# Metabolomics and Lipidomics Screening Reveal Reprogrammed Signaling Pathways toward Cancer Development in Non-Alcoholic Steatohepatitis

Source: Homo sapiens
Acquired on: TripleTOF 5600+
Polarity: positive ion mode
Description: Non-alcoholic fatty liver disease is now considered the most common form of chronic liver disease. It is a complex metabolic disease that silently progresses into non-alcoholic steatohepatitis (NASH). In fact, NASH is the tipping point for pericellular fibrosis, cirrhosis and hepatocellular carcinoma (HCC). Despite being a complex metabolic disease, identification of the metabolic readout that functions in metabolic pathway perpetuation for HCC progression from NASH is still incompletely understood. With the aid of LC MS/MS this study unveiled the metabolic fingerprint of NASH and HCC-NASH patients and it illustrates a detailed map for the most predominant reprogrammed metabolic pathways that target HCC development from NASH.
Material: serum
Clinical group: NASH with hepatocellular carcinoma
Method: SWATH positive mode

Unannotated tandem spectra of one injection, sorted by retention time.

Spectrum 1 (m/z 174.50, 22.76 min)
strong (>30%): 135.1160 153.1285 158.1542 163.1478
medium (5-30%): 55.0533 57.0692 67.0527 69.0691 73.0639 79.0533 81.0689 83.0845 91.0537 93.0651 95.0849 97.0636 102.0910 107.0853 109.1018 119.0858 121.1005 133.1014 149.0251 152.1453 158.0980 159.1585 170.0976 172.1058

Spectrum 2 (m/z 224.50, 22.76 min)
strong (>30%): 55.0543 67.0542 69.0699 79.0551 81.0701 91.0549 93.0703 95.0849 107.0847 109.1002 119.0866 121.1003 123.1173 133.1004 135.1165 137.1325 147.1171 149.0239 155.1432 161.1326 163.1478 189.1643 205.1599 207.1749
medium (5-30%): 57.0699 83.0861 105.0708 145.1020

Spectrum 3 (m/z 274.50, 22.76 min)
strong (>30%): 149.0227 263.2365
medium (5-30%): 55.0537 57.0693 67.0539 69.0698 71.0848 81.0696 83.0859 93.0690 95.0850 97.1017 107.0851 109.1007 119.0846 121.1005 123.1168 133.0997 135.1164 137.1316 141.1273 147.1167 150.0256 155.1434 161.1324 245.2270 253.2536 270.2791

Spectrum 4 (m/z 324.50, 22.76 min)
strong (>30%): 245.2269 263.2353 281.2473 282.2528
medium (5-30%): 57.0691 69.0689 71.0846 81.0683 83.0843 95.0838 97.0989 109.0992 121.0989 133.0997 135.1155 141.1266 147.1155 175.1481 185.1143 189.1646 246.2291 264.2392 283.2578 299.2602 312.3601 313.2744 319.2754 321.2706

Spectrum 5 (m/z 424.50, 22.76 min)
strong (>30%): 389.3414 403.3577 405.3712 407.3487 413.3410 415.3561
medium (5-30%): 95.0859 133.0973 171.1368 185.1165 279.2299 307.2607 377.3414 387.3249 390.3464 391.3540 395.3347 397.3469 401.3403 404.3601 406.3804 408.3428 411.3213 414.3488 416.3601 417.3430 419.3552 421.3591

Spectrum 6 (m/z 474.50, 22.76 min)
strong (>30%): 415.3566 416.3614 433.3676 434.3720 469.3893
medium (5-30%): 263.2361 279.2323 281.2460 391.3565 397.3466 405.3713 413.3396 417.3697 431.3539 435.3724 439.3558 441.3717 447.3711 449.3623 451.3763 452.3831 457.3654 459.3806 461.3756 463.3808 467.3749 470.3934 471.3923

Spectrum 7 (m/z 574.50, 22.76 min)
strong (>30%): 279.2316 281.2478 317.2684 339.2523 551.3708 557.4555 558.4595 559.4702 563.4293 564.4352
medium (5-30%): 263.2373 282.2508 299.2583 521.4259 533.4548 539.4400 541.4495 549.4495 550.4567 550.6266 552.3771 553.3936 555.4410 560.4746 561.4080 561.4787 565.4415 567.4567

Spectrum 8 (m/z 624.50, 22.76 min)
strong (>30%): 279.2316 557.4517 575.4688 593.4764 603.4031 604.4339 605.4203 606.4256 607.4340 608.4393 609.4638 610.1812 613.4273 614.4321 615.4559 616.4644 617.4665
medium (5-30%): 355.0679 573.4467 576.4669 591.4610 601.3854 610.4678 611.1840 611.4700 618.4672 619.4368 621.4089

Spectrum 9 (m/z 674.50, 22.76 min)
strong (>30%): 551.3281 607.3923 663.4543 664.4583
medium (5-30%): 439.2010 495.2669 496.2712 552.3335 608.3956 651.4592 652.4586 653.4667 661.4255 665.4577 666.4541
weak (<5%): 497.2734 553.3306 609.3943 650.4501 655.4473 659.4441 662.4470 670.5026 671.4161

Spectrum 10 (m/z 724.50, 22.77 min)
strong (>30%): 663.4545 664.4502 701.4087 702.4196
medium (5-30%): 184.0745 551.3319 607.3907 608.3996 665.4576 685.4449 701.5632 703.4173 703.5725 705.4653 706.4844 707.5162 708.5092 709.5019 710.5135 711.4521 711.5341 712.5785 713.5743 714.5339 715.4909 718.5425 721.5104 722.5146

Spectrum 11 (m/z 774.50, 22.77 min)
strong (>30%): 281.0501 355.0695 371.1025 372.1037 429.0893 445.1177 503.1087
medium (5-30%): 223.0642 282.0532 297.0836 341.0184 342.0203 356.0703 357.0666 373.1012 389.1146 430.0898 431.0835 446.1197 447.1202 504.1066 505.1081 519.1326 741.1935 742.1958 743.1948 744.1895 758.5684

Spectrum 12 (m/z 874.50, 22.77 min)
strong (>30%): 298.9898 309.2767 850.5815 851.5453 853.5428 855.5807 856.5749 857.5616 858.5378 860.6177 861.5398 862.5953 863.5437 864.5566 865.5756 866.5301 868.5891 869.6632 870.5851 872.6286
medium (5-30%): 626.5291 852.5660 854.5417 854.6196 855.2390 864.2517 871.5814 872.4391

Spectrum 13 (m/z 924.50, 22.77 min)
strong (>30%): 309.2817 901.5525 909.5941 912.6356 913.6638 915.5921 916.6740 917.6596 918.6780 921.9812
medium (5-30%): 133.0918 177.1112 900.5134 902.5849 903.6455 905.7155 906.3026 907.3232 907.6210 908.5871 910.5948 911.4457 913.4805 917.5997 919.6971 920.5709 922.9891
weak (<5%): 920.6352

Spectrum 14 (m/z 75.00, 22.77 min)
strong (>30%): 59.0501 60.0450
medium (5-30%): 51.0238 53.0030 53.0381 55.0558 56.0490 58.0304 60.0798 61.0288 61.0402 65.0392 67.0549 69.0444 70.0645 72.0806
weak (<5%): 50.0165 54.0035 54.0401 58.0651 62.0430 63.9972 68.0544 73.0510 73.0677

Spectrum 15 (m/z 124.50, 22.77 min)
strong (>30%): 59.0497 60.0447 65.0405 72.0823 73.0656 77.0394 79.0547 81.0711 91.0559 93.0604 106.0665 107.0715 108.0810 109.0125 120.0831 121.0924 122.0969
medium (5-30%): 55.0552 58.0660 67.0541 78.0359 92.0523 94.0681 103.0533 109.0737 114.0949 119.0753 121.0297

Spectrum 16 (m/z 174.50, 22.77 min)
strong (>30%): 69.0700 135.1177 158.1554
medium (5-30%): 55.0549 57.0710 67.0555 73.0660 79.0547 81.0705 83.0862 91.0542 93.0707 95.0875 97.0657 97.1009 102.0915 107.0852 121.1024 133.1027 149.0249 153.1297 158.0995 159.1605 161.1331 163.1483 170.0984 171.1427 172.1054

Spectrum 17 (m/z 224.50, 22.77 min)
strong (>30%): 55.0536 67.0538 69.0692 81.0692 91.0541 93.0692 95.0850 107.0852 109.1003 119.0855 121.1004 133.1011 135.1168 137.1329 147.1160 149.0232 155.1432 161.1320 163.1473 181.1587 189.1642 205.1578 207.1742
medium (5-30%): 79.0530 83.0842 97.1003 137.0975 220.1824

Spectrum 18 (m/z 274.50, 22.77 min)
strong (>30%): 149.0219 245.2256 263.2364
medium (5-30%): 55.0535 57.0690 67.0534 69.0694 71.0855 81.0690 83.0846 95.0845 97.1002 109.0998 119.0843 121.1004 123.1156 133.1001 135.1159 137.1316 147.1154 149.1316 150.0258 151.1109 155.1418 161.1312 253.2513 264.2384 270.2770

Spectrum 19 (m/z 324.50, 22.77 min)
strong (>30%): 245.2254 263.2381 281.2483 282.2506
medium (5-30%): 57.0691 69.0682 71.0855 81.0688 83.0849 95.0841 97.0993 107.0834 109.0995 121.1010 133.1019 135.1152 147.1155 179.1445 185.1154 246.2318 264.2393 283.2563 295.2283 299.2638 312.3611 313.2774 319.2746 321.2786

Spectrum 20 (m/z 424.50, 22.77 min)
strong (>30%): 389.3420 403.3560 405.3698 407.3480 413.3403 415.3575 419.3521
medium (5-30%): 133.1000 171.1360 279.2307 307.2638 377.3390 387.3217 390.3481 391.3511 395.3344 397.3472 401.3396 404.3575 406.3744 408.3518 409.3529 411.3272 414.3411 416.3609 417.3491 420.3499 421.3492

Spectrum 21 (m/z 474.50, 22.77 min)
strong (>30%): 415.3560 416.3600 433.3672 434.3732 469.3890
medium (5-30%): 251.1999 263.2375 391.3571 392.3615 397.3455 405.3735 413.3402 417.3663 431.3543 435.3763 439.3553 441.3694 447.3661 449.3638 451.3777 452.3794 457.3690 459.3811 461.3834 463.3734 465.3684 467.3744 470.3936

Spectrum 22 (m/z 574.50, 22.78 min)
strong (>30%): 281.2484 317.2680 339.2509 551.3708 557.4542 558.4613 559.4684 563.4280 564.4320
medium (5-30%): 263.2377 279.2328 282.2524 299.2578 521.4223 539.4421 541.4516 547.4305 549.4497 550.4526 550.6271 552.3750 553.3826 555.4385 560.4769 561.4103 561.4812 565.4443 567.4598

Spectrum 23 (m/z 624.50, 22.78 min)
strong (>30%): 279.2344 557.4557 573.4529 575.4677 576.4668 591.4609 593.4744 603.4104 605.4228 606.4282 607.4403 608.4465 609.4666 610.1868 611.4659 613.4297 614.4368 615.4618 616.4618 617.4797 621.4150
medium (5-30%): 355.0716 589.4427 594.4748 604.4363 610.4745 611.1866 618.4705

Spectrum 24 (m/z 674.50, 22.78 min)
strong (>30%): 551.3306 607.3923 663.4535 664.4595
medium (5-30%): 439.2084 495.2687 496.2703 552.3342 608.3957 609.3979 651.4600 652.4549 653.4687 661.4271 665.4578 666.4496
weak (<5%): 440.2078 553.3384 650.4432 654.4630 657.4694 659.4278 662.4309 669.4249 671.4116 671.5174

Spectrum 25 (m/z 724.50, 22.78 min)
strong (>30%): 663.4534 664.4504 701.4057 702.4113
medium (5-30%): 184.0718 495.2612 551.3318 607.3829 608.3986 665.4570 685.4438 686.4427 701.5551 702.5350 703.4121 703.5453 704.4216 705.4552 707.3870 707.4853 708.5015 709.5292 711.4910 713.4875 714.5368 715.5413 717.4540 719.4987

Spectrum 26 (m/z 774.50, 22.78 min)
strong (>30%): 281.0510 355.0696 371.1024 372.1018 429.0911 445.1223 503.1101
medium (5-30%): 223.0648 282.0517 297.0826 341.0172 356.0703 357.0686 373.1006 374.0995 430.0897 431.0917 446.1216 447.1193 504.1098 505.1056 519.1375 741.1962 742.1891 743.1900 744.1987 758.2185 767.4896

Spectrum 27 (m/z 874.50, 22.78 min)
strong (>30%): 854.5364 854.6389 855.5803 856.5789 859.5405 862.4985 863.6123 868.6302 869.6079 872.6248
medium (5-30%): 309.2829 850.5862 851.5488 852.5435 853.5723 853.6329 854.5819 857.5320 860.5412 860.6406 861.6722 863.5290 866.5587 866.5919 870.6017 871.5795 871.7254 872.1882

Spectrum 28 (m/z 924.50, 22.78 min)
strong (>30%): 298.9960 309.2845 900.6183 901.5118 904.6744 907.6247 909.5573 909.6851 910.5798 911.5658 913.6250 916.6514 916.7031 917.6711 918.6817 920.6046 920.9131 921.6333 922.0172
medium (5-30%): 310.2816 429.0984 902.5392 903.5129 906.6851 908.2587 908.5908 912.6222 917.5606

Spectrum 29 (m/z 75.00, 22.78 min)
strong (>30%): 59.0500 60.0451
medium (5-30%): 50.0163 51.0240 53.0026 53.0400 55.0545 61.0398 65.0369 67.0561 69.0463 70.0659 72.0812 73.0635
weak (<5%): 52.0265 54.0422 55.0172 56.0520 57.0649 58.0302 58.0651 68.0520 72.0466

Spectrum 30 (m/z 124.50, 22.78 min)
strong (>30%): 55.0540 59.0497 60.0448 65.0391 72.0815 73.0655 77.0390 79.0545 81.0710 91.0550 93.0614 106.0659 107.0718 108.0840 109.0111 120.0823 121.0337 122.0959
medium (5-30%): 58.0658 67.0549 69.0704 78.0346 80.0517 100.0772 109.0756 114.0934 118.0637 121.0941

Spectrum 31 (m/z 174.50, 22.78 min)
strong (>30%): 55.0531 69.0690 135.1152 158.1526 163.1485
medium (5-30%): 57.0692 67.0538 79.0538 81.0691 83.0848 91.0532 93.0683 95.0842 97.0649 102.0899 105.0686 107.0835 119.0831 121.0996 133.0990 137.1322 149.0230 151.1132 153.1268 158.0955 159.1553 161.1319 170.0956

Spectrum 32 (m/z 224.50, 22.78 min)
strong (>30%): 55.0533 67.0531 69.0688 79.0534 81.0682 91.0528 93.0687 95.0846 107.0836 109.0996 119.0840 121.0993 133.0988 135.1155 137.0963 137.1312 149.0212 155.1419 161.1307 163.1478 189.1630 205.1589 207.1728
medium (5-30%): 83.0842 123.1152 147.1154 181.1560 190.1644

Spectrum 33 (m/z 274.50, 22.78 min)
strong (>30%): 81.0686 149.0220 245.2249 263.2362
medium (5-30%): 55.0532 57.0692 67.0530 69.0690 71.0844 83.0844 93.0688 95.0844 97.1000 107.0845 109.1001 119.0843 121.1003 123.1152 133.0994 135.1148 137.1314 141.1255 147.1159 155.1416 161.1312 253.2531 264.2398 270.2785

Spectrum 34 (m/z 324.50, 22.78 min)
strong (>30%): 245.2266 263.2384 281.2489 282.2520
medium (5-30%): 55.0534 57.0693 67.0533 69.0691 71.0841 81.0691 83.0847 95.0839 97.1005 107.0823 109.0999 119.0859 121.1009 123.1157 133.0982 147.1166 151.1062 155.1421 161.1308 264.2411 283.2586 299.2588 312.3620 315.2498

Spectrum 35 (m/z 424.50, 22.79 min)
strong (>30%): 389.3418 403.3553 405.3705 407.3519 413.3393 415.3546 416.3571
medium (5-30%): 133.0946 149.0238 171.1361 185.1199 263.2433 279.2311 377.3421 387.3216 390.3462 391.3503 397.3476 401.3368 404.3558 406.3748 408.3420 411.3217 414.3430 417.3395 418.3328 419.3527 421.3566

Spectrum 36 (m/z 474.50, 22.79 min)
strong (>30%): 415.3552 416.3590 433.3660 434.3711 469.3874
medium (5-30%): 263.2353 281.2459 349.3444 391.3558 392.3616 397.3457 405.3701 413.3402 417.3661 431.3560 435.3737 439.3536 441.3723 447.3704 449.3606 451.3759 452.3818 457.3657 459.3801 463.3703 465.3693 467.3722 470.3924

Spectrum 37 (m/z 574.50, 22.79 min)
strong (>30%): 279.2324 281.2475 299.2571 317.2667 339.2529 551.3698 557.4561 558.4609 559.4696 563.4282 564.4321
medium (5-30%): 263.2386 282.2516 521.4243 539.4398 541.4501 547.4355 549.4510 550.4515 550.6303 552.3752 553.3819 555.4413 560.4765 561.4086 561.4773 565.4410 567.4578

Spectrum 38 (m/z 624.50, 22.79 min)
strong (>30%): 279.2345 557.4586 573.4529 575.4673 576.4731 591.4661 593.4766 603.4127 605.4249 606.4365 607.4416 608.4528 609.4660 611.4839 613.4375 615.4592 616.4659 617.4718
medium (5-30%): 295.2274 355.0717 558.4644 577.4816 589.4499 594.4788 610.1832 610.4792 614.4291 621.4099

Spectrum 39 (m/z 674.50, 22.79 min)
strong (>30%): 607.3904 663.4529 664.4575
medium (5-30%): 439.2037 495.2694 496.2692 551.3296 552.3342 608.3942 609.3990 651.4589 665.4568
weak (<5%): 429.0912 440.2088 497.2728 553.3319 650.4462 652.4649 653.4720 661.4084 666.4542 667.4547

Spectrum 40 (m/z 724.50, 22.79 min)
strong (>30%): 607.3898 663.4512 664.4540 701.4031 702.4094
medium (5-30%): 184.0713 495.2602 551.3326 552.3263 608.3938 644.4899 665.4539 685.4456 701.5532 703.4118 704.4086 705.4857 706.5121 707.4700 708.5113 709.5182 710.4925 715.5605 717.4629 717.5110 717.5631 721.5005 722.5087

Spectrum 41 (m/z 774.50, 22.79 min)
strong (>30%): 281.0537 355.0721 371.1025 372.1023 429.0906 445.1202 503.1070 741.1979
medium (5-30%): 223.0662 282.0495 283.0532 297.0834 341.0182 342.0205 356.0720 357.0684 373.1025 415.0353 430.0906 431.0919 446.1252 447.1159 504.1107 505.1104 519.1382 742.1935 743.1885 761.5634

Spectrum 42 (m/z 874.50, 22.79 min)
strong (>30%): 309.2761 851.5518 852.5632 855.5566 857.6052 859.5721 872.6163
medium (5-30%): 355.0671 437.2458 577.5259 599.4969 602.5109 603.5234 792.4858 813.5190 853.5396 854.6007 854.6768 856.5823 857.5665 858.5680 858.6258 861.0485 862.6055 863.5141 863.5722 864.6699 869.5936

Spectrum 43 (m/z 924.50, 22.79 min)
strong (>30%): 901.5145 911.5397 913.6997 914.7309 916.6341 916.6989 917.6902 918.6811
medium (5-30%): 177.1175 227.2029 309.2774 762.4427 902.5388 906.0724 910.5755 911.4493 912.5753 912.6304 913.5866 915.6409 918.4763 920.3090 922.0149
weak (<5%): 298.9891 323.2411 503.1065

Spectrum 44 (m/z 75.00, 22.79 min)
strong (>30%): 59.0490 60.0447 69.0455
medium (5-30%): 50.0152 51.0221 53.0028 53.0384 58.0309 58.0627 61.0366 65.0403 67.0557 70.0662 72.0824
weak (<5%): 55.0559 56.0493 60.0811 66.0449 72.0450

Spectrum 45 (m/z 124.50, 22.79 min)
strong (>30%): 59.0500 60.0461 65.0388 73.0655 77.0392 79.0549 91.0546 93.0584 106.0664 107.0756 108.0783 109.0113 121.0296 122.0968
medium (5-30%): 51.0235 55.0550 67.0533 69.0711 72.0792 92.0532 95.0857 100.0783 103.0557 104.0577 109.0835 114.0910 120.0798 121.0850

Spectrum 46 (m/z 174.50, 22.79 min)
strong (>30%): 69.0690 135.1152 153.1257 158.1520
medium (5-30%): 55.0537 57.0691 67.0531 79.0531 81.0697 83.0847 91.0530 93.0681 95.0824 97.0637 102.0905 105.0683 107.0837 109.0998 119.0830 121.0999 133.0995 137.1304 149.0213 158.0945 159.1543 161.1306 163.1457 170.0952

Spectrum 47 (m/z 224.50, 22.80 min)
strong (>30%): 55.0539 67.0539 69.0695 79.0532 81.0696 91.0534 93.0693 95.0854 107.0856 109.1008 119.0850 121.1010 133.1015 135.1165 137.1330 149.0241 155.1430 161.1324 163.1487 189.1643 205.1607 207.1754
medium (5-30%): 83.0849 105.0689 123.1171 145.1023 147.1163 181.1595

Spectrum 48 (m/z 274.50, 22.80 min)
strong (>30%): 95.0863 149.0240 245.2283 263.2392
medium (5-30%): 55.0546 57.0707 67.0547 69.0701 71.0863 81.0706 83.0860 97.1019 109.1018 119.0865 121.1024 123.1176 133.1015 135.1175 137.1336 141.1285 147.1172 151.1128 155.1437 161.1334 251.2022 253.2528 264.2437 270.2821

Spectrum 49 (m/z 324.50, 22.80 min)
strong (>30%): 245.2277 263.2391 281.2501 282.2538
medium (5-30%): 57.0708 67.0554 69.0706 71.0860 81.0706 83.0870 95.0867 97.1016 107.0866 109.1019 121.1017 123.1185 133.1024 149.1326 151.1098 155.1445 198.1504 246.2323 264.2411 265.2422 299.2605 312.3648 319.2856 321.2829

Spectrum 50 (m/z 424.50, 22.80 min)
strong (>30%): 389.3414 403.3606 405.3751 407.3409 413.3444 415.3596 419.3450
medium (5-30%): 81.0704 95.0864 121.1014 171.1380 279.2355 341.0195 377.3403 387.3279 390.3452 391.3563 397.3427 399.3295 401.3433 404.3667 406.3763 408.3480 411.3315 414.3457 416.3607 417.3444 421.3547

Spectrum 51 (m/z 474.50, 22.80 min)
strong (>30%): 415.3589 416.3640 433.3688 434.3742 469.3910
medium (5-30%): 245.2293 263.2388 281.2482 391.3571 397.3499 405.3748 413.3470 417.3694 431.3548 435.3759 441.3724 445.3702 447.3782 449.3652 450.3639 451.3791 452.3834 457.3703 459.3848 463.3738 465.3680 467.3764 470.3948
